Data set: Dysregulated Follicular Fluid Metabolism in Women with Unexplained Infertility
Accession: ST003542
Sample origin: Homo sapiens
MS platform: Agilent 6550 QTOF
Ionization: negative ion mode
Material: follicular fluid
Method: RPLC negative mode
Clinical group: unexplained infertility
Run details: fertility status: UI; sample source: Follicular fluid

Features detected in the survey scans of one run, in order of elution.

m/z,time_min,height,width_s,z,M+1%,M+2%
218.9881,2.72,4.4e2,40,-,-,-
194.9283,2.72,4.0e2,12,-,-,-
308.9967,2.72,3.6e2,11,-,-,-
330.9186,2.76,2.4e3,264,-,-,-
203.7974,2.76,9.2e2,166,-,-,-
177.8413,2.78,5.6e2,13,-,-,-
228.9903,2.78,4.3e2,20,-,-,-
125.8719,2.78,3.8e2,12,-,-,-
194.9888,2.78,3.0e2,10,-,-,-
232.9841,2.79,3.8e2,7,-,-,-
126.9034,2.79,3.2e2,9,-,-,-
268.9120,2.81,5.3e2,33,-,-,-
130.9920,2.81,4.8e2,15,-,-,-
192.8837,2.83,6.2e2,22,-,-,-
216.9888,2.83,5.9e2,32,-,-,-
331.9195,2.83,5.1e2,15,-,-,-
252.9430,2.83,3.4e2,11,-,-,-
260.7879,2.84,3.9e2,9,-,-,-
316.8755,2.84,3.7e2,16,-,-,-
208.9035,2.88,1.1e3,40,-,-,-
158.8918,2.88,7.1e2,131,-,-,-
154.9485,2.89,9.1e2,20,-,-,-
408.8985,2.89,5.2e2,99,-,-,-
254.9386,2.89,4.8e2,39,-,-,-
112.9038,2.91,4.6e2,17,-,-,-
170.9864,2.95,7.1e2,29,-,-,-
282.9806,2.95,3.7e2,17,-,-,-
214.9936,2.96,5.8e2,10,-,-,-
115.9203,2.98,5.7e2,25,-,-,-
310.9154,2.98,4.8e2,10,-,-,-
358.9934,2.98,4.6e2,15,-,-,-
222.8416,2.98,4.5e2,20,-,-,-
272.9031,2.98,3.8e2,32,-,-,-
266.9874,3.00,3.7e2,13,-,-,-
180.8590,3.00,3.7e2,5,-,-,-
208.9328,3.01,1.9e3,78,-,-,-
242.9864,3.01,7.5e2,55,-,-,-
194.9284,3.01,4.8e2,7,-,-,-
170.8838,3.01,4.3e2,8,-,-,-
178.9919,3.01,4.2e2,15,-,-,-
268.9921,3.01,3.4e2,12,-,-,-
230.9030,3.03,6.2e2,35,-,-,-
177.8444,3.03,5.1e2,19,-,-,-
318.9825,3.03,3.3e2,11,-,-,-
220.9842,3.05,4.7e2,19,-,-,-
200.9198,3.05,3.8e2,12,-,-,-
232.9235,3.06,1.2e3,103,-,-,-
216.9892,3.06,5.3e2,13,-,-,-
332.9175,3.06,5.2e2,17,-,-,-
198.9501,3.06,5.0e2,13,-,-,-
190.8907,3.06,3.9e2,33,-,-,-
292.9809,3.06,3.7e2,12,-,-,-
268.7979,3.06,3.6e2,11,-,-,-
311.8813,3.06,3.5e2,35,-,-,-
131.8885,3.08,1.1e3,48,-,-,-
408.8952,3.08,4.6e2,19,-,-,-
162.9971,3.08,3.5e2,10,-,-,-
331.9197,3.10,4.6e2,21,-,-,-
298.9925,3.10,3.2e2,11,-,-,-
306.9974,3.10,3.2e2,14,-,-,-
310.9113,3.10,2.8e2,8,-,-,-
280.9835,3.13,6.0e2,51,-,-,-
204.9894,3.15,5.6e2,22,-,-,-
232.9832,3.15,3.5e2,13,-,-,-
270.9811,3.15,3.4e2,11,-,-,-
256.7664,3.18,4.6e2,49,-,-,-
260.7862,3.18,3.7e2,11,-,-,-
208.9296,3.20,1.4e3,8,-,-,-
407.9019,3.20,5.8e2,26,-,-,-
118.0289,3.20,5.2e2,77,-,-,-
112.9040,3.20,4.4e2,8,-,-,-
296.9967,3.20,3.5e2,5,-,-,-
312.8803,3.22,1.2e3,206,-,-,-
210.8986,3.22,7.7e2,41,-,-,-
200.8015,3.22,7.1e2,11,-,-,-
266.9867,3.22,4.4e2,6,-,-,-
258.7622,3.22,3.6e2,15,-,-,-
252.9410,3.22,3.5e2,9,-,-,-
170.8830,3.22,2.8e2,15,-,-,-
228.8606,3.22,2.5e2,9,-,-,-
314.8780,3.23,9.4e2,117,-,-,-
160.9149,3.25,5.0e2,36,-,-,-
264.7817,3.25,4.4e2,10,-,-,-
115.9167,3.25,2.5e2,10,-,-,-
218.9309,3.27,5.1e2,36,-,-,-
332.9144,3.27,3.2e2,11,-,-,-
268.9863,3.27,3.2e2,5,-,-,-
154.9500,3.28,8.7e2,11,-,-,-
210.9307,3.32,8.6e2,68,-,-,-
154.9463,3.32,8.2e2,24,-,-,-
165.8366,3.32,7.3e2,56,-,-,-
262.7831,3.32,6.1e2,12,-,-,-
230.9852,3.32,4.0e2,7,-,-,-
310.8801,3.34,7.0e2,74,-,-,-
182.9872,3.34,4.4e2,10,-,-,-
331.9165,3.34,3.3e2,10,-,-,-
324.9899,3.35,4.7e2,22,-,-,-
186.8721,3.35,4.2e2,22,-,-,-
208.9332,3.37,2.0e3,41,-,-,-
258.8181,3.37,7.5e2,19,-,-,-
